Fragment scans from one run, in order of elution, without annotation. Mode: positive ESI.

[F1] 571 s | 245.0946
mz | RelativeIntensity %
132.9855 | 11
133.9811 | 11
187.0369 | 3
198.9831 | 12
245.0972 | 100

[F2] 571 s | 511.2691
mz | RelativeIntensity %
142.9382 | 100
160.9509 | 29
183.9600 | 12
190.9014 | 10
195.0739 | 8
269.8607 | 12
284.7898 | 8
288.8177 | 14
305.9754 | 16
321.2078 | 11
340.9664 | 6
344.7691 | 11
344.8573 | 7
386.9684 | 10
402.2820 | 7
409.1165 | 4
442.3325 | 7
445.2340 | 9
465.7778 | 11
465.8145 | 8
469.3741 | 14
471.3773 | 9
507.9553 | 5
509.3545 | 9
509.4275 | 15

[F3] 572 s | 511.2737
mz | RelativeIntensity %
142.9375 | 100
158.9570 | 9
160.9486 | 4
190.8979 | 6
206.8896 | 9
256.2332 | 11
257.2453 | 8
272.1826 | 11
281.1270 | 11
306.8955 | 8
322.9583 | 8
342.8772 | 7
449.3455 | 6
469.3820 | 11
470.3436 | 4
471.3855 | 9
485.1245 | 5
495.0397 | 6
508.9540 | 8
511.2801 | 18

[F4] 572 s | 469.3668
mz | RelativeIntensity %
133.8748 | 24
158.9609 | 46
177.1077 | 27
190.8995 | 55
254.8745 | 33
256.9287 | 71
284.8173 | 56
298.9673 | 72
300.8509 | 36
305.1854 | 35
335.1816 | 52
343.0505 | 100
408.0222 | 19
457.2216 | 41
466.3394 | 43
467.1892 | 53
467.3639 | 63

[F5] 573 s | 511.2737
mz | RelativeIntensity %
107.9665 | 6
142.9376 | 100
144.9319 | 4
160.9506 | 7
161.1941 | 3
176.0664 | 5
177.0493 | 9
183.9660 | 6
184.8886 | 7
190.9079 | 7
216.9310 | 6
235.1604 | 6
296.1631 | 3
300.8698 | 5
320.8604 | 10
326.9788 | 7
337.8176 | 9
343.8791 | 6
344.8841 | 11
352.8471 | 7
368.2651 | 4
372.9950 | 12
373.1878 | 10
407.2952 | 5
470.3866 | 10
471.3807 | 7
487.9564 | 6
506.1358 | 2
509.2793 | 3

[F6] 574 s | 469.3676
mz | RelativeIntensity %
101.1247 | 67
162.9013 | 39
203.1646 | 34
287.1750 | 100
288.1762 | 44
300.1090 | 22
344.9036 | 22
355.1376 | 19
387.1757 | 40
399.3092 | 44
421.8546 | 44
467.2728 | 41

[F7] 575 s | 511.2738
mz | RelativeIntensity %
142.9371 | 100
144.9325 | 13
160.9482 | 8
175.0343 | 5
192.8935 | 9
249.1083 | 7
256.2308 | 11
273.1668 | 5
306.8877 | 6
367.1343 | 8
377.1599 | 7
377.2854 | 5
469.3769 | 5
485.8132 | 8

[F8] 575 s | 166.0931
mz | RelativeIntensity %
124.0861 | 37
149.0800 | 12
166.0949 | 100

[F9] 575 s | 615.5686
mz | RelativeIntensity %
117.0928 | 100
215.0934 | 90
223.0126 | 100
226.9485 | 89
243.9340 | 82
302.8232 | 72
332.1603 | 63
360.9454 | 67
369.0141 | 95
379.9857 | 71
407.8343 | 55
416.9722 | 92
419.3385 | 75
437.1188 | 46
475.4360 | 79
479.1071 | 79
551.1967 | 66
570.8199 | 34
581.6502 | 21
612.4855 | 53
613.3399 | 49
613.4522 | 15

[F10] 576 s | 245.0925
mz | RelativeIntensity %
107.9668 | 18
108.0240 | 4
245.0957 | 100

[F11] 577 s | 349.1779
mz | RelativeIntensity %
180.8720 | 4
194.9601 | 6
222.1048 | 9
347.1485 | 5
347.1946 | 3
349.1820 | 100

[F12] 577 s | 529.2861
mz | RelativeIntensity %
142.9365 | 100
156.9980 | 8
160.9483 | 24
165.1297 | 12
190.9048 | 9
209.9226 | 7
211.0781 | 6
226.9531 | 8
227.7473 | 3
256.9160 | 9
262.9044 | 4
344.9668 | 7
347.1589 | 6
395.0992 | 7
431.7325 | 9
450.6868 | 4
485.3510 | 10
487.3654 | 5
511.2836 | 41
512.2764 | 10
512.4539 | 7
527.2430 | 5
527.3360 | 4
529.2896 | 20

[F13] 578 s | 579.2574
mz | RelativeIntensity %
94.0652 | 14
95.0826 | 11
123.1175 | 16
137.1311 | 16
142.0893 | 11
142.9413 | 16
164.9184 | 100
175.0353 | 10
198.1411 | 2
208.8886 | 7
210.9295 | 13
233.0314 | 7
240.9710 | 8
260.2315 | 12
272.9933 | 8
297.0881 | 5
316.2585 | 12
318.2754 | 7
320.8573 | 8
334.2757 | 78
364.2273 | 8
365.1674 | 4
390.2877 | 11
443.2851 | 7
454.0903 | 2
466.7457 | 9
511.2847 | 6
512.2705 | 10
533.7318 | 10
562.5263 | 13

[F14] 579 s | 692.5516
mz | RelativeIntensity %
104.0667 | 11
110.0715 | 15
142.0843 | 9
149.1289 | 8
190.9006 | 12
215.1772 | 8
257.2171 | 6
262.8683 | 7
274.9175 | 6
297.1252 | 7
300.0455 | 8
308.2199 | 31
310.2726 | 5
328.3043 | 10
356.8196 | 11
367.1417 | 8
369.3712 | 6
376.2708 | 8
403.3258 | 10
444.3300 | 5
445.3438 | 8
455.9058 | 8
456.3086 | 9
464.9788 | 8
471.3981 | 9
476.8551 | 9
486.7351 | 6
501.0967 | 11
586.4412 | 5
632.9935 | 8
646.8450 | 8
647.8842 | 5
689.5540 | 4
689.6978 | 5
690.4300 | 9
692.5617 | 100

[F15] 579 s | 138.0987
mz | RelativeIntensity %
78.9291 | 30
80.9511 | 29
98.0685 | 28
122.0349 | 36
122.0789 | 28
138.0997 | 100

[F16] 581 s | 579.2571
mz | RelativeIntensity %
121.1019 | 14
142.9391 | 13
164.9177 | 100
165.1724 | 6
165.9902 | 3
166.9195 | 16
167.0656 | 6
184.9215 | 13
210.9211 | 28
242.8404 | 11
283.0618 | 4
284.9168 | 11
304.2531 | 5
331.7584 | 3
334.2685 | 23
364.2788 | 8
398.9793 | 3
402.3169 | 7
412.8409 | 16
441.2889 | 7
445.3868 | 4
453.3152 | 14
477.4039 | 5
510.0074 | 8
511.7282 | 7
527.5303 | 11
533.7050 | 4
577.5114 | 6
579.2587 | 26

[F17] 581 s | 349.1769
mz | RelativeIntensity %
151.8779 | 1
191.8955 | 4
346.9301 | 2
349.1815 | 100

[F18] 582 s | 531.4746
mz | RelativeIntensity %
91.0133 | 22
142.9382 | 86
158.9668 | 21
160.9471 | 18
162.0575 | 13
196.0301 | 18
226.9494 | 20
226.9936 | 18
258.0121 | 19
362.0084 | 14
362.9083 | 12
367.9404 | 17
386.1150 | 10
392.7921 | 13
441.1940 | 14
472.1098 | 12
511.2831 | 100
528.9922 | 12
529.2863 | 22
529.5148 | 14

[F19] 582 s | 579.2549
mz | RelativeIntensity %
117.0886 | 10
137.1286 | 12
142.9358 | 16
149.1273 | 5
158.9597 | 3
164.9199 | 100
164.9594 | 14
166.9227 | 14
179.1785 | 6
210.9285 | 33
218.9351 | 10
278.8263 | 4
283.8952 | 9
308.9561 | 13
310.3003 | 7
321.2317 | 5
334.8513 | 3
351.0017 | 10
395.2073 | 5
442.8617 | 10
462.7589 | 7
476.2254 | 2
488.8089 | 8
512.2855 | 6
522.4285 | 6
553.3065 | 5
577.4902 | 5

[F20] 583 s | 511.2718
mz | RelativeIntensity %
80.9466 | 10
87.0426 | 16
130.1592 | 3
142.9361 | 100
160.9465 | 9
226.2200 | 10
254.2443 | 29
261.2308 | 13
275.8703 | 11
282.2890 | 13
283.2796 | 10
302.8583 | 9
309.7982 | 7
311.2372 | 5
315.0372 | 10
343.0241 | 4
343.2162 | 9
380.7843 | 2
441.0544 | 8
442.1232 | 10
468.9828 | 7
492.4984 | 7
509.5128 | 40
511.2754 | 19

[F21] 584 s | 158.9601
mz | RelativeIntensity %
90.9770 | 100

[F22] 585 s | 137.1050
mz | RelativeIntensity %
121.0851 | 100

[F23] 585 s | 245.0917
mz | RelativeIntensity %
107.9667 | 63
120.9829 | 75
124.0901 | 66
184.9011 | 74
198.0207 | 55
226.1699 | 100
229.0906 | 66

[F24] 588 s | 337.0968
mz | RelativeIntensity %
158.9643 | 36
203.0649 | 17
268.1513 | 13
289.2490 | 18
293.2011 | 13
337.1008 | 100

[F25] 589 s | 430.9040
mz | RelativeIntensity %
90.9771 | 49
158.9640 | 100
176.9735 | 38
183.1412 | 18
198.0688 | 38
226.9556 | 89
266.0107 | 41
292.2919 | 31
294.9209 | 25
294.9477 | 46
361.0041 | 39

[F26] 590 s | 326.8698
mz | RelativeIntensity %
90.9767 | 78
91.9907 | 3
101.0713 | 12
115.8679 | 5
128.9515 | 4
158.1120 | 4
158.9627 | 100
190.8854 | 10
190.9040 | 21
197.0838 | 16
252.8697 | 10
260.8657 | 15
281.8972 | 11
283.3125 | 10
287.9101 | 8
312.2257 | 11
325.1681 | 12
325.2804 | 12

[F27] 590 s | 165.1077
mz | RelativeIntensity %
83.0682 | 37
84.0426 | 24
108.0411 | 20
124.0885 | 100
149.0769 | 24

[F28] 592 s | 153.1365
mz | RelativeIntensity %
109.0741 | 17
115.9625 | 24
135.0908 | 25
153.1376 | 100

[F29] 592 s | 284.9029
mz | RelativeIntensity %
80.9492 | 28
90.9752 | 59
161.0661 | 48
176.1031 | 22
216.8930 | 11
216.9244 | 49
218.9176 | 37
239.8802 | 32
240.9205 | 34
266.1335 | 31
267.1390 | 32
279.9081 | 46
283.1546 | 32
283.2812 | 100

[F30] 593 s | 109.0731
mz | RelativeIntensity %
108.1366 | 10
109.0750 | 100
109.1032 | 15
109.3834 | 6

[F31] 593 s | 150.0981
mz | RelativeIntensity %
80.9491 | 75
109.0948 | 13
122.0723 | 90
135.0791 | 100

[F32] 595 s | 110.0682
mz | RelativeIntensity %
83.0593 | 27
100.5057 | 19
110.0710 | 100

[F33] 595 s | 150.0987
mz | RelativeIntensity %
110.0978 | 13
118.9629 | 11
133.0722 | 10
150.1023 | 100

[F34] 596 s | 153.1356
mz | RelativeIntensity %
95.0617 | 10
109.0775 | 5
110.0827 | 4
111.0663 | 5
112.0829 | 7
136.0850 | 3
151.0911 | 4
153.1368 | 100

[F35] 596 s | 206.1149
mz | RelativeIntensity %
97.0750 | 17
122.0791 | 17
161.1072 | 9
163.0974 | 13
165.1426 | 19
167.1503 | 17
176.1267 | 16
188.0744 | 11
189.0909 | 15
206.1142 | 100

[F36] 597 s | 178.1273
mz | RelativeIntensity %
95.0612 | 7
134.0898 | 26
138.0524 | 9
138.0884 | 10
148.0868 | 16
158.9690 | 13
159.9397 | 4
161.1275 | 11
178.1270 | 100

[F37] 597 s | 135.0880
mz | RelativeIntensity %
91.0553 | 72
96.0687 | 85
119.0597 | 100

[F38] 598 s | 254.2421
mz | RelativeIntensity %
83.0882 | 63
97.9518 | 38
176.9370 | 27
180.8848 | 35
185.8883 | 46
197.2378 | 8
208.9387 | 37
216.9459 | 31
218.9016 | 26
222.9377 | 34
228.1451 | 54
229.0127 | 69
232.9304 | 59
234.9335 | 56
234.9564 | 100
235.0156 | 9
236.9183 | 93
236.9538 | 12
243.9262 | 59

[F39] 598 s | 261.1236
mz | RelativeIntensity %
180.9327 | 52
186.0574 | 24
200.0952 | 35
202.8885 | 10
212.9187 | 61
216.9627 | 33
225.8908 | 55
230.8843 | 55
238.9126 | 54
242.9089 | 63
244.9218 | 50
246.8990 | 72
250.9428 | 100
254.9683 | 77

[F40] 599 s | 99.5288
mz | RelativeIntensity %
74.9384 | 6
79.0171 | 49
87.0042 | 7
88.0042 | 14
88.0233 | 99
89.0014 | 3
90.0197 | 4
91.0086 | 4
91.0266 | 14
96.0086 | 17
97.0084 | 21
97.0280 | 100
98.0066 | 17

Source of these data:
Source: Homo sapiens
Acquired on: maXis
Method: C18 reverse phase, ESI positive, maXis
Material: facial skin swab
Extract: ethanol-water 1:1
Clinical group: healthy
Title: Shiseido skin samples
Tags: skin, beauty products
